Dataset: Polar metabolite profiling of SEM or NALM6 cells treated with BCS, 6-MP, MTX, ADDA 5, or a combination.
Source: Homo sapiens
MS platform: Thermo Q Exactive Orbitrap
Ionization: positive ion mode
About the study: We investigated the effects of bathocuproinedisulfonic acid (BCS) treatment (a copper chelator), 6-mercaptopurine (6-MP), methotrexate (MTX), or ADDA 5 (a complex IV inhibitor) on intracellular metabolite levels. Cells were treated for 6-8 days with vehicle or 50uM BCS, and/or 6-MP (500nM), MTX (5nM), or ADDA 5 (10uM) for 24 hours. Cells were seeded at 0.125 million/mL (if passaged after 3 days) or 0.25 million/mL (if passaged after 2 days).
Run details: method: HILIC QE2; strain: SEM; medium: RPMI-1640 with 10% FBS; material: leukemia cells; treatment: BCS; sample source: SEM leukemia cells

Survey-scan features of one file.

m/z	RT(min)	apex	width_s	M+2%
101.071	2.83	1.2e7	12	-
140.082	2.83	8.1e6	30	-
122.071	2.83	7.6e6	19	-
83.060	2.83	5.9e6	31	-
142.098	2.83	3.9e6	18	-
101.035	2.83	1.7e6	6	-
79.021	2.88	6.6e6	4	-
85.076	2.93	3.5e7	18	-
79.021	2.98	3.7e7	7	-
201.087	2.98	2.0e6	10	-
155.081	3.00	1.2e7	13	-
183.076	3.00	6.2e6	10	-
123.055	3.00	3.0e6	15	-
102.055	3.00	2.3e6	12	-
124.083	3.03	1.7e6	24	-
79.021	3.05	3.9e7	12	5
166.098	3.10	4.6e6	46	-
313.103	3.17	4.1e6	18	-
118.086	3.17	2.2e6	54	-
192.087	3.17	2.1e6	16	13
112.087	3.20	3.8e6	16	-
136.087	3.20	2.2e6	66	-
85.076	3.22	4.0e7	9	-
122.071	3.22	6.5e6	15	-
81.045	3.22	5.2e6	12	-
110.071	3.22	3.7e6	27	-
103.087	3.22	3.6e6	50	-
128.118	3.22	3.2e6	12	-
111.092	3.22	2.7e6	69	-
124.087	3.37	1.7e8	6	-
122.071	3.37	5.5e6	6	-
167.082	3.40	9.4e6	9	-
79.021	3.40	8.9e6	12	-
140.082	3.44	6.8e6	19	-
110.071	3.44	3.6e6	16	-
127.039	3.44	2.1e6	16	-
232.154	3.47	1.7e6	25	-
185.092	3.49	6.2e7	20	-
167.082	3.49	1.1e7	12	-
149.071	3.49	4.6e6	16	-
290.087	3.49	4.4e6	18	-
170.081	3.52	2.7e6	13	-
114.074	3.54	2.0e6	4	-
113.071	3.61	5.6e7	16	-
95.060	3.61	6.3e6	16	-
83.060	3.66	4.0e6	10	-
477.950	3.76	4.8e6	51	-
450.933	3.76	4.0e6	31	12
125.090	3.81	1.6e7	45	-
110.071	3.81	3.3e6	17	-
410.940	3.83	2.2e6	56	-
343.113	3.86	6.8e6	30	3
213.087	3.86	3.0e6	59	-
122.071	3.88	6.6e6	10	-
124.087	3.90	2.7e8	36	-
98.071	3.90	5.5e7	12	-
140.082	3.90	6.9e6	22	-
83.060	3.90	6.2e6	9	-
81.045	3.90	5.6e6	9	-
123.079	3.90	3.9e6	10	-
149.082	3.90	3.4e6	7	-
142.098	3.90	3.3e6	10	-
110.071	3.90	2.9e6	6	-
99.055	3.90	2.7e6	13	-
125.084	3.90	2.6e6	32	-
100.063	3.90	1.9e6	13	-
111.067	3.90	1.8e6	7	-
99.079	3.90	1.7e6	12	-
85.076	3.93	3.0e7	6	-
172.060	3.95	3.1e6	22	-
180.087	3.98	5.5e6	35	-
232.081	4.00	2.3e6	16	-
445.978	4.03	7.1e7	61	13
257.077	4.03	5.0e7	56	-
215.103	4.03	6.6e6	29	-
79.021	4.07	3.0e6	6	-
119.082	4.07	1.8e6	9	-
83.060	4.10	5.1e6	10	-
124.083	4.10	1.7e6	20	-
301.103	4.15	2.5e6	20	-
140.082	4.17	3.9e6	12	-
79.021	4.17	2.7e6	10	-
143.082	4.24	9.6e6	10	-
136.062	4.27	1.5e7	17	-
258.080	4.27	5.6e6	56	-
143.082	4.31	8.1e6	6	-
85.076	4.34	2.3e7	14	-
83.060	4.34	3.9e6	20	-
143.082	4.41	6.1e6	9	-
122.071	4.53	4.4e6	12	-
117.085	4.56	4.0e6	14	-
140.082	4.60	4.5e6	10	-
83.060	4.63	4.4e6	22	-
289.055	4.68	8.4e6	16	2
148.060	4.72	3.3e6	16	-
201.087	4.72	1.7e6	38	-
125.090	4.77	1.7e7	48	-
122.071	4.77	4.8e6	19	-
124.082	4.77	2.1e6	13	-
126.103	4.77	2.0e6	9	-
85.076	4.87	2.0e7	10	-
120.081	4.87	6.4e6	20	-
83.060	4.89	3.8e6	16	-
123.079	4.89	3.6e6	13	-
110.071	4.89	2.9e6	23	-
99.075	4.89	1.9e6	13	-
166.086	4.92	7.8e6	10	-
176.114	4.94	1.3e7	17	-
148.060	4.94	3.6e6	23	-
112.087	4.99	3.2e6	30	-
85.076	5.01	2.0e7	10	-
129.105	5.01	1.3e7	19	-
168.066	5.01	1.9e6	20	-
186.076	5.09	4.6e6	23	-
140.082	5.16	3.7e6	9	-
481.048	5.16	3.0e6	62	-
98.071	5.18	3.9e7	7	-
85.076	5.18	2.0e7	7	-
173.092	5.18	9.1e6	9	-
111.055	5.25	2.0e6	7	-
173.092	5.30	1.0e7	9	-
132.102	5.35	7.4e6	9	-
171.149	5.38	3.0e6	29	-
139.119	5.45	5.8e6	12	-
378.968	5.47	2.9e6	91	-
85.076	5.50	1.8e7	14	-
414.005	5.59	8.5e7	55	8
809.977	5.59	9.9e6	30	23
192.087	5.59	3.4e6	32	-
124.087	5.67	2.0e8	17	-
98.071	5.67	3.6e7	10	-
241.028	5.67	9.7e6	28	4
122.071	5.67	3.4e6	17	-
126.103	5.69	1.8e6	12	-
127.061	5.74	2.1e6	22	-
118.086	5.76	3.4e6	6	-
255.043	5.79	1.6e7	22	4
132.102	5.79	1.4e7	7	-
415.098	5.79	8.3e6	10	3
112.087	5.79	3.7e6	29	-
438.060	5.79	3.2e6	13	-
241.064	5.79	2.4e6	6	-
301.048	5.81	3.2e6	19	5
287.087	5.81	2.6e6	12	-
124.087	5.86	2.7e8	9	-
85.076	5.86	2.2e7	12	-
86.096	5.91	1.1e7	12	-
120.066	5.91	3.3e6	6	-
263.076	5.91	1.8e6	20	-
132.102	5.93	2.5e7	9	-
139.119	5.93	1.3e7	13	-
284.070	5.93	1.0e7	60	4
92.110	5.93	5.0e6	13	-
118.086	5.95	7.1e6	17	-
122.071	5.95	4.6e6	9	-
103.087	5.98	2.1e6	25	-
142.098	5.98	2.0e6	12	-
418.961	6.00	1.7e6	20	-
83.060	6.03	4.3e6	38	-
81.045	6.03	3.8e6	7	-
128.118	6.03	2.4e6	26	-
102.055	6.08	6.0e6	7	-
120.066	6.08	6.0e6	4	-
125.082	6.10	2.0e6	39	-
178.109	6.12	1.7e6	63	6
124.087	6.15	2.0e8	40	-
101.071	6.15	1.4e7	7	-
140.082	6.15	9.0e6	19	-
122.071	6.15	6.4e6	12	-
126.103	6.15	4.8e6	34	-
142.098	6.15	4.3e6	7	-
151.098	6.15	4.2e6	39	-
137.082	6.15	4.0e6	47	-
149.082	6.15	3.3e6	9	-
110.071	6.15	2.9e6	10	-
167.093	6.15	2.8e6	39	-
111.092	6.15	2.8e6	39	-
87.092	6.15	2.6e6	16	-
153.114	6.15	2.5e6	39	-
97.076	6.15	2.4e6	9	83
99.055	6.15	2.3e6	9	-
153.077	6.15	1.9e6	9	-
76.039	6.15	1.9e6	6	-
139.098	6.15	1.9e6	23	-
165.114	6.15	1.8e6	34	-
85.040	6.15	1.7e6	10	-
111.067	6.15	1.7e6	6	-
112.087	6.17	4.6e6	9	-
85.076	6.20	2.2e7	6	-
188.071	6.20	3.5e6	16	6
199.108	6.20	2.0e6	16	-
203.103	6.22	6.4e6	29	-
102.055	6.25	1.7e7	10	5
156.072	6.25	1.4e7	16	-
120.066	6.25	1.1e7	19	-
150.058	6.25	8.1e6	6	3
90.055	6.25	1.8e6	18	-
98.071	6.29	4.4e7	13	-
138.049	6.32	5.5e6	15	-
133.032	6.32	2.5e6	16	-
119.082	6.32	1.8e6	35	-
141.066	6.32	1.7e6	6	-
98.071	6.34	3.9e7	6	-
125.090	6.44	1.1e7	19	-
141.066	6.44	6.1e6	7	-
159.077	6.52	3.4e6	12	-
98.071	6.54	3.3e7	6	-
141.066	6.54	6.6e6	10	-
112.087	6.59	3.7e6	18	-
99.055	6.59	1.8e6	4	-
102.055	6.64	1.2e7	4	-
98.071	6.66	1.1e7	4	-
120.066	6.66	6.0e6	9	-
85.076	6.76	5.2e6	4	-
85.076	6.79	1.7e7	10	-
98.071	6.81	3.5e7	6	-
101.071	6.81	6.6e6	7	-
149.082	6.81	2.1e6	7	-
81.045	6.81	2.0e6	6	-
142.098	6.81	1.7e6	6	-
98.071	6.91	2.6e7	7	-
120.066	6.96	1.1e7	6	-
102.055	6.96	4.0e6	7	-
85.076	7.01	1.2e7	12	-
222.097	7.08	1.7e6	21	-
120.066	7.13	2.0e7	9	-
118.086	7.13	4.7e6	15	-
112.087	7.13	4.6e6	6	-
97.076	7.13	3.4e6	6	-
73.076	7.13	2.4e6	6	-
124.100	7.13	2.1e6	7	-
87.092	7.13	2.0e6	6	-
116.071	7.16	3.1e7	7	-
98.071	7.23	2.4e7	6	-
85.076	7.26	8.6e6	10	-
116.071	7.28	1.8e8	6	-
122.084	7.28	2.8e7	6	-
120.066	7.28	2.7e7	6	-
157.061	7.28	1.5e7	6	-
257.077	7.28	7.8e6	6	-
275.087	7.28	7.5e6	9	-
139.050	7.28	6.5e6	7	-
70.065	7.28	4.3e6	6	-
102.055	7.28	4.2e6	6	-
229.082	7.28	4.1e6	9	-
127.050	7.28	3.4e6	6	-
276.071	7.28	2.9e6	6	4
282.083	7.28	2.6e6	7	-
287.087	7.28	2.4e6	10	-
303.082	7.28	2.3e6	7	-
273.072	7.28	1.9e6	7	-
192.050	7.28	1.9e6	6	-
124.100	7.28	1.8e6	7	-
75.076	7.28	1.7e6	7	-
142.098	7.36	1.7e6	9	-
116.071	7.38	9.3e7	9	-
122.085	7.38	1.3e7	10	-
120.066	7.38	1.3e7	10	-
83.060	7.38	2.8e6	7	-
122.071	7.38	2.4e6	7	-
124.087	7.40	1.5e8	10	-
101.071	7.40	6.6e6	9	-
140.082	7.40	4.2e6	9	-
81.045	7.40	2.2e6	7	-
128.118	7.40	2.0e6	7	-
149.082	7.40	1.8e6	9	-
103.087	7.40	1.7e6	9	-
102.055	7.45	3.2e6	10	-
378.139	7.48	2.4e6	13	-
245.065	7.50	2.2e7	12	1
206.102	7.50	3.9e6	10	-
247.092	7.50	3.2e6	10	-
115.039	7.50	2.5e6	12	-
285.058	7.50	2.4e6	19	-
187.071	7.50	1.7e6	10	-
192.087	7.50	1.6e6	21	-
263.076	7.55	3.5e7	18	2
192.108	7.55	1.5e7	10	-
182.081	7.55	9.7e6	12	-
145.100	7.55	6.0e6	12	-
256.093	7.55	5.9e6	15	-
136.076	7.55	5.9e6	10	-
174.085	7.55	4.8e6	12	-
165.055	7.55	3.3e6	12	-
130.068	7.55	3.0e6	12	-
123.044	7.55	2.2e6	10	-
127.076	7.55	2.1e6	12	-
219.098	7.55	1.8e6	19	-
454.177	7.55	1.7e6	12	-
98.071	7.60	3.0e7	9	-
85.076	7.60	2.3e7	7	-
125.090	7.60	7.8e6	10	-
171.077	7.60	4.3e6	18	-
112.087	7.60	3.8e6	6	-
101.071	7.60	3.6e6	6	-
87.092	7.60	2.7e6	6	-
126.103	7.60	2.6e6	13	-
128.118	7.60	2.5e6	9	-
111.092	7.60	2.0e6	12	-
81.045	7.60	1.9e6	9	-
162.113	7.63	1.7e6	7	-
122.071	7.65	2.5e6	12	-
137.082	7.65	1.7e6	33	-
116.071	7.67	2.3e7	4	-
189.087	7.67	9.7e6	15	-
217.082	7.67	2.0e6	18	-
162.113	7.75	1.7e7	7	-
146.118	7.75	3.3e6	15	-
292.102	7.75	1.8e6	22	-
87.092	7.82	5.0e6	6	-
101.071	7.82	4.4e6	6	-
83.060	7.82	2.4e6	6	-
73.076	7.82	2.3e6	6	-
97.076	7.82	2.1e6	6	-
120.066	7.85	1.0e7	19	-
102.055	7.85	3.7e6	9	-
274.103	7.92	6.2e6	12	3
118.086	7.92	5.0e6	16	-
278.087	7.92	3.2e6	19	-
156.029	7.92	2.8e6	21	-
230.114	7.92	1.7e6	9	-
212.095	7.95	7.0e6	13	-
230.027	7.95	6.5e6	12	-
250.092	7.95	4.9e6	13	-
229.082	7.95	4.8e6	10	-
208.045	7.95	3.5e6	15	-
232.082	7.95	2.7e6	12	-
162.076	7.95	1.9e6	15	-
248.076	7.95	1.7e6	10	-
190.035	7.97	2.6e6	15	-
174.040	7.97	1.9e6	16	-
219.098	8.00	2.0e6	13	-
249.108	8.02	1.0e7	9	-
261.108	8.02	2.9e6	10	-
98.071	8.07	1.4e7	6	-
329.061	8.07	2.7e6	10	-
125.090	8.14	7.1e6	12	-
101.071	8.14	6.0e6	6	-
140.082	8.14	3.8e6	9	-
122.071	8.14	2.3e6	6	-
166.053	8.17	1.0e7	9	23
116.071	8.17	2.9e6	10	-
203.066	8.22	8.6e7	10	1
185.056	8.22	5.1e7	9	1
167.045	8.22	2.9e7	9	-
137.035	8.22	2.5e7	9	1
155.045	8.22	6.3e6	9	-
225.048	8.22	2.8e6	7	-
121.040	8.22	2.8e6	9	-
204.087	8.22	2.5e6	10	-
139.050	8.22	2.5e6	9	-
123.055	8.22	1.7e6	9	-
87.092	8.24	3.2e6	7	-
101.071	8.24	3.0e6	6	-
128.118	8.24	2.8e6	10	-
126.103	8.24	2.7e6	6	-
247.058	8.27	8.6e6	6	-
178.071	8.27	6.5e6	7	-
235.092	8.27	4.4e6	9	-
187.071	8.27	3.8e6	9	-
319.005	8.27	2.9e6	6	7
269.039	8.27	2.5e6	6	-
247.092	8.27	2.1e6	10	-
124.087	8.32	1.1e8	22	-
98.071	8.32	2.9e7	9	-
125.090	8.32	7.3e6	4	-
140.082	8.32	2.5e6	7	-
217.082	8.37	8.7e6	9	-
323.012	8.37	5.6e6	7	-
275.087	8.37	3.1e6	25	-
192.050	8.44	5.4e7	16	1
102.055	8.44	5.0e6	16	-
202.035	8.46	1.9e7	9	-
219.098	8.54	1.2e7	16	-
257.077	8.54	5.5e6	13	-
230.027	8.54	4.8e6	15	-
304.066	8.54	4.0e6	12	-
148.061	8.54	3.0e6	10	-
294.082	8.54	2.4e6	22	-
238.092	8.54	2.3e6	18	-
190.035	8.54	2.3e6	22	-
208.045	8.54	2.1e6	12	-
322.076	8.54	1.9e6	22	-
263.087	8.54	1.9e6	12	-
162.076	8.54	1.8e6	7	-
319.077	8.54	1.8e6	12	-
276.071	8.54	1.7e6	22	-
232.043	8.56	3.1e6	13	-
194.066	8.56	2.8e6	15	-
201.087	8.56	2.8e6	18	-
147.029	8.56	1.9e6	15	-
715.063	8.66	2.7e6	9	-
203.066	8.69	8.7e7	6	1
120.066	8.69	3.1e7	6	-
185.056	8.69	2.8e7	9	-
233.077	8.69	1.9e7	10	-
212.095	8.69	1.3e7	22	5
125.076	8.69	1.2e7	6	-
167.045	8.69	1.1e7	7	-
102.055	8.69	8.4e6	6	-
